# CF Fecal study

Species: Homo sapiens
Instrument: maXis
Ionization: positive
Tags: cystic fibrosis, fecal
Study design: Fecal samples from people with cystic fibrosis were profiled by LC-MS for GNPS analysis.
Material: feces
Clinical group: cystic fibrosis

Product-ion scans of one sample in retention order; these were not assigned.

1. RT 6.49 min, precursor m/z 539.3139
strong (>30%): 483.2471 146.9819 104.1072
medium (5-30%): 539.3132 502.3294 484.2475 473.2047 337.2717 337.2000 240.1040 184.0749 164.9921
weak (<5%): 521.3354 503.3354 439.2187 338.2689

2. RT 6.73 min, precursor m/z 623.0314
strong (>30%): 623.0331 621.2938 558.0201 540.0016 477.9883 455.9867 415.9702 393.9736 351.9628
medium (5-30%): 541.0084 475.9927 413.9732 395.9764 340.2936 331.9481 292.9239 288.9515 267.9465

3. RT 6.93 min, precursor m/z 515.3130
strong (>30%): 459.2490 313.2744 146.9811 104.1057
medium (5-30%): 515.3126 478.3354 467.2224 460.2522 449.1897 415.2209 314.2779 180.9551 154.9434

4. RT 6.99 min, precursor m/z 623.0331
strong (>30%): 623.0302 540.0045 475.9914 455.9813 351.9528
medium (5-30%): 619.3719 558.0114 477.9917 457.9822 415.9644 413.9716 393.9615 353.9559 349.9643 290.9361 289.9340 271.9338 248.9779

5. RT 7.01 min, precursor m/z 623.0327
strong (>30%): 623.0302 540.0076 477.9869 393.9687 289.9399
medium (5-30%): 621.3676 559.0214 541.0085 475.9948 455.9861 415.9687 395.9635 349.9532 331.9541 329.9514 247.9308 246.9251 204.9692

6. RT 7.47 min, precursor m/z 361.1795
strong (>30%): 361.1801 297.1644
medium (5-30%): 345.1643 343.1658 325.1538 299.1613 298.1706 249.0536 149.0002 145.0068
weak (<5%): 327.1593 300.1725 269.0532 267.0581 203.0502 199.0556 186.0449 161.0202

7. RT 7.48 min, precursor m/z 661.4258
strong (>30%): 363.1779 361.1777
medium (5-30%): 661.4321 659.4139 367.2752 365.1684 364.1807 362.1820 346.1715 345.1606 343.1672 341.1404 325.1567 279.2365 277.2297 270.0545 267.0548 229.1553

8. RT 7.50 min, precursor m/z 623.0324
strong (>30%): 623.0345 558.0189 540.0006 478.9842 475.9967 455.9836 443.2586 415.9724 395.9658 393.9728 371.9676 351.9573 349.9663 331.9523 283.0222
medium (5-30%): 373.9594 341.3051 285.9557

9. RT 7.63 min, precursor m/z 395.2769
strong (>30%): 395.2779
medium (5-30%): 167.0412 107.0874

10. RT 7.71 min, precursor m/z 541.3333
strong (>30%): 541.3349
medium (5-30%): 168.0414
weak (<5%): 439.2144 200.1678

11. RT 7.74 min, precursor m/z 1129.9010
strong (>30%): 753.6030 359.2953
medium (5-30%): 754.6057 735.5908 360.2975 341.2845
weak (<5%): 755.6100 736.5975 342.2873 323.2725 263.2000 249.1852 195.1382 177.1636 163.1473 149.1328

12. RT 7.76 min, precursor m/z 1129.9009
strong (>30%): 753.6032 359.2939
medium (5-30%): 755.6030 754.6052 360.2970 341.2838 323.2720 231.2103 223.1689 209.1510 195.1357 163.1486 149.1339
weak (<5%): 735.5918 249.1887 245.2281 169.1221 151.1128

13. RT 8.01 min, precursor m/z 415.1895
strong (>30%): 415.1912 341.1523
medium (5-30%): 399.1781 397.3032 397.1766 343.1516 342.1586 323.1422 297.1447 296.1478 295.1509 271.1529 267.1197 227.0846 185.0384 175.0164 159.0242 147.9943

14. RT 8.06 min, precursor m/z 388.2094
strong (>30%): 388.2093 386.2116 368.1996
medium (5-30%): 386.3456 370.1968 366.1892 326.1728 324.1705 297.1638 228.1102 226.0635 214.0433 193.0166 190.0107 188.0147 177.9936 177.0039 174.0125

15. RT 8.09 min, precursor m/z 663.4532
strong (>30%): 663.4513 363.1870 347.1726 345.1756 343.1603
medium (5-30%): 645.4367 381.1970 367.1782 366.1877 365.1849 364.1925 349.1741 348.1754 346.1773 344.1640 279.2305 263.2373 245.2248

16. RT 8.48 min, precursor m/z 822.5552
strong (>30%): 822.5556
medium (5-30%): 431.2815 413.2638 355.2599

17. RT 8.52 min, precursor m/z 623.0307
strong (>30%): 623.0325 540.0017 477.9835 415.9707 393.9659 351.9580 331.9558 322.2724 321.2414 309.2371 291.9371 287.9529
medium (5-30%): 475.9963 455.9949 353.9567 289.9424 269.9370 265.9403

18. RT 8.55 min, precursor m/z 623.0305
strong (>30%): 623.0359 558.0110 540.0077 475.9898 455.9877 393.9661 292.9259 289.9448 246.9198 165.0926
medium (5-30%): 545.4033 477.9898 415.9721 413.9774 331.9490 309.9416 204.9752 167.0933

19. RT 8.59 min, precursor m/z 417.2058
strong (>30%): 417.2066 343.1693 297.1644
medium (5-30%): 399.1962 346.1711 345.1662 344.1732 327.1532 325.1593 300.1622 299.1619 298.1681 187.0512 145.0046
weak (<5%): 217.0867 189.0305 177.0332 171.0221

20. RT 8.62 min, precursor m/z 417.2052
strong (>30%): 417.2063 343.1686 299.1627 297.1641
medium (5-30%): 399.1982 345.1662 327.1541 325.1602 298.1668 186.0496
weak (<5%): 401.1958 400.1942 346.1706 344.1712 300.1667 297.2110 201.0665 171.0272

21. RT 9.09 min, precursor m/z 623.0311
strong (>30%): 623.0309 540.0060 455.9864 331.9541 331.0045 290.9254
medium (5-30%): 558.0245 475.9964 413.9765 373.9551 351.9546 291.2162 287.9531 206.9674

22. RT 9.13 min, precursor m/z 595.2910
strong (>30%): 595.2921
medium (5-30%): 580.2697 570.3157 567.2520 566.2497 536.2719 535.2707 489.2721 462.2460 448.2224 433.2041
weak (<5%): 463.2399

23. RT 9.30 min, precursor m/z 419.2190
strong (>30%): 419.2211 347.1801 345.1847 327.1740 301.1768 299.1796
medium (5-30%): 403.2115 402.2177 401.2140 346.1838 329.1703 328.1759 302.1845 300.1822 201.0689 187.0542 173.0390 163.0172

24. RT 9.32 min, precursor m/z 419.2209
strong (>30%): 419.2211 345.1840 299.1793
medium (5-30%): 402.2158 401.2112 365.1372 347.1841 346.1888 329.1748 327.1743 309.0762 301.1790 300.1807 215.0869 201.0697 173.0403 159.0238 145.0054

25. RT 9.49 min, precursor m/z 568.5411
strong (>30%): 568.5413 170.1543
medium (5-30%): 439.4255 382.3680 211.0437 171.1570 152.0057
weak (<5%): 552.5231 551.5190 440.4324 383.3657 364.3562 241.2300 113.0976

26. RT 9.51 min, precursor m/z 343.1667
strong (>30%): 343.1681 297.1644
medium (5-30%): 341.2721 327.1604 325.1584 299.1595 298.1640 295.1482 241.1058 215.0860 187.0560 173.0400 163.0189 159.0237 157.0099 145.0074
weak (<5%): 227.0838 158.9999

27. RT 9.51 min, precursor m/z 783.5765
strong (>30%): 355.2629
medium (5-30%): 783.5717 765.5638 748.5578 747.5533 730.5485 729.5404 374.2773 373.2708 357.2721 356.2665 213.1635 133.0996
weak (<5%): 766.5651 245.1543 233.1510 227.1836 227.1444

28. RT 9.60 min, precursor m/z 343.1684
strong (>30%): 343.1693 297.1643
medium (5-30%): 327.1544 325.1550 299.1609 298.1671 227.0849 187.0545 186.0425 173.0394 159.0227 149.0006
weak (<5%): 229.0999 213.0690 201.0668 189.0525 177.0323 163.0173

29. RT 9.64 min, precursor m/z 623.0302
strong (>30%): 623.0327 621.4590 558.0126 540.0061 477.9799 475.9974 455.9887 393.9681 351.9502 349.9633 343.1625 125.9903
medium (5-30%): 493.9983 337.2416 331.9543 291.9421 290.9263

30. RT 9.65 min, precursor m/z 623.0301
strong (>30%): 623.0334 540.0104 477.9942 457.9769 455.9895 415.9697 413.9703 331.9549
medium (5-30%): 558.0178 475.9951 309.9536 123.9980

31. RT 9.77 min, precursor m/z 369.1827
strong (>30%): 369.1854
medium (5-30%): 323.1777 263.2359 245.2269 201.0409 185.0359 175.1461 161.1338 161.0002
weak (<5%): 367.2889 351.1696 241.1102 229.0812 167.1411 151.1160 125.1302 111.1128

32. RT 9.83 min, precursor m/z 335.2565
strong (>30%): 335.2568
weak (<5%): 211.9528

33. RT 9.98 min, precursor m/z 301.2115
strong (>30%): 258.2510
medium (5-30%): 301.2127 277.2659 276.2605 275.2592 259.2553 257.2478 240.2403 168.1450 151.1454 136.1163 109.1016
weak (<5%): 239.2385 165.1570

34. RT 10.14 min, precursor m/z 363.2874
strong (>30%): 363.2871

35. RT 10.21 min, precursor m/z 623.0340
strong (>30%): 623.0287 540.0046 477.9868 475.9903 413.9756 395.3737 331.9590 289.9423 268.9280
medium (5-30%): 455.9866 349.9686 292.9203 245.9355 204.9770

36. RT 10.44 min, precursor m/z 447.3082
strong (>30%): 447.3084
medium (5-30%): 429.3336 191.1061 170.9898 165.0982 151.0738 135.9261

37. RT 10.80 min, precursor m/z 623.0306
strong (>30%): 623.0336 621.4135 619.3600 558.0137 540.0104 494.0133 477.9880 475.9934 413.9764 393.9673 311.9574 135.1151
medium (5-30%): 287.9443

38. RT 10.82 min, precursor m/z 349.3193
strong (>30%): 349.3206
medium (5-30%): 331.3111 139.0852
weak (<5%): 334.2930 140.0927 135.0883

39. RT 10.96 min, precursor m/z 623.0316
strong (>30%): 623.0276 540.0106 477.9879 475.9923
medium (5-30%): 558.0172 455.9964 415.9776 414.9648 413.9731 393.9724 373.9650 333.9608 331.9541 291.9410 290.9249 289.9426 287.9487

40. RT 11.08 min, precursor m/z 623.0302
strong (>30%): 623.0303 621.3636 558.0146 540.0022 477.9831 475.9871 455.9914 415.9732 413.9952 393.9680 336.9466 333.9440 290.0034 287.9407
medium (5-30%): 352.0220 351.9536

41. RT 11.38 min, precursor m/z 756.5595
strong (>30%): 756.5599
medium (5-30%): 184.0660
weak (<5%): 262.2498

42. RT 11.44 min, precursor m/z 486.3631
strong (>30%): 486.3623
medium (5-30%): 483.5235 483.3368

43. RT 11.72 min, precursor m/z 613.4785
strong (>30%): 613.4799
medium (5-30%): 611.4614 596.4684 595.4708 367.2928 356.0734 337.2715 335.2546 334.2398 299.2411 259.2057 231.2138 185.1325 161.1315 159.1156 149.1330 147.1152 109.1016

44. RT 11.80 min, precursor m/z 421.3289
strong (>30%): 421.3295
medium (5-30%): 149.0244

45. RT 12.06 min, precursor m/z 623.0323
strong (>30%): 623.0338 620.3704 604.6011 540.0095 477.9881 475.9977 415.9686 413.9760 393.9733 352.9337 351.9563 331.9579 308.9400 274.9348 264.2681 254.9285 212.9145

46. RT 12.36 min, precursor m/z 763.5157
strong (>30%): 101.0710
medium (5-30%): 763.5115 761.5498 597.4427 102.0707
weak (<5%): 663.4513 466.2908 102.1265

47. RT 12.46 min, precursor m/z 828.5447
strong (>30%): 166.0975 165.1126
medium (5-30%): 167.0973 164.0935 163.0980 124.0859
weak (<5%): 663.5041 168.1143 162.1028

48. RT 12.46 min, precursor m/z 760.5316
strong (>30%): 101.0712
medium (5-30%): 102.0716 97.0777
weak (<5%): 758.5359 184.0719 157.1208

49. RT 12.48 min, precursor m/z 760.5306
strong (>30%): 101.0706
medium (5-30%): 760.5295 594.5074 157.1206 102.0734
weak (<5%): 595.5073 98.0737

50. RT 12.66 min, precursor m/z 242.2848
strong (>30%): 242.2842
medium (5-30%): 241.1388

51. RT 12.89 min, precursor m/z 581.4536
strong (>30%): 581.4530
medium (5-30%): 579.6638 579.5173 578.5092

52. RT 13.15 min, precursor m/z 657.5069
strong (>30%): 657.5091
medium (5-30%): 655.5151 377.2728 357.2851 355.2705 323.2371 322.2406 321.2422 282.2750
weak (<5%): 592.5316 590.5073 338.2745 337.2652 300.2898 283.2596 135.1228

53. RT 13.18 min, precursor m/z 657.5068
strong (>30%): 657.5053
medium (5-30%): 592.5206 591.5157 590.5009 377.2675 337.2708 322.2419 321.2388
weak (<5%): 357.2812 283.2614 251.2455

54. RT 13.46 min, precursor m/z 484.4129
strong (>30%): 484.4127 482.5293 218.1173
medium (5-30%): 482.5894 465.5254 254.2838 219.1249
weak (<5%): 464.5105 220.1323

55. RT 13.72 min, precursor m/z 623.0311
strong (>30%): 623.0309 558.0201 540.0033 475.9875
medium (5-30%): 478.9957 477.9885 455.9888 415.9819 414.9648 413.9791 395.9631 393.9707 371.9670 291.9358 289.9408 247.9347

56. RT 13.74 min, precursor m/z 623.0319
strong (>30%): 623.0331 540.0068 477.9914 457.9821 455.9888 415.9695 289.9422
medium (5-30%): 558.0125 413.9676 353.9595 331.9529 329.9558 245.9394

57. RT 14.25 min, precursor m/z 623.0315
strong (>30%): 623.0324 558.0138 540.0046 477.9876 413.9767 393.9708
medium (5-30%): 621.0279 475.9947 457.9811 455.9848 415.9725 373.9683 351.9624 331.9521 329.9595 290.9229 287.9435 206.9672

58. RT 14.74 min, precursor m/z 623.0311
strong (>30%): 623.0304 558.0092 540.0038 477.9915 475.9937 393.9689 331.9509
medium (5-30%): 455.9842 415.9702 413.9761 373.9667 354.9422 351.9591 329.9547 289.9478 287.9460 269.9330 125.9913

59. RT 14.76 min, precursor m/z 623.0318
strong (>30%): 623.0309 558.0156 540.0059 477.9897 475.9983 415.9684 413.9736 393.9695 331.9524 287.9464 269.9360
medium (5-30%): 457.9850 455.9874 290.9329 289.9762 288.9248 267.9390 245.9400
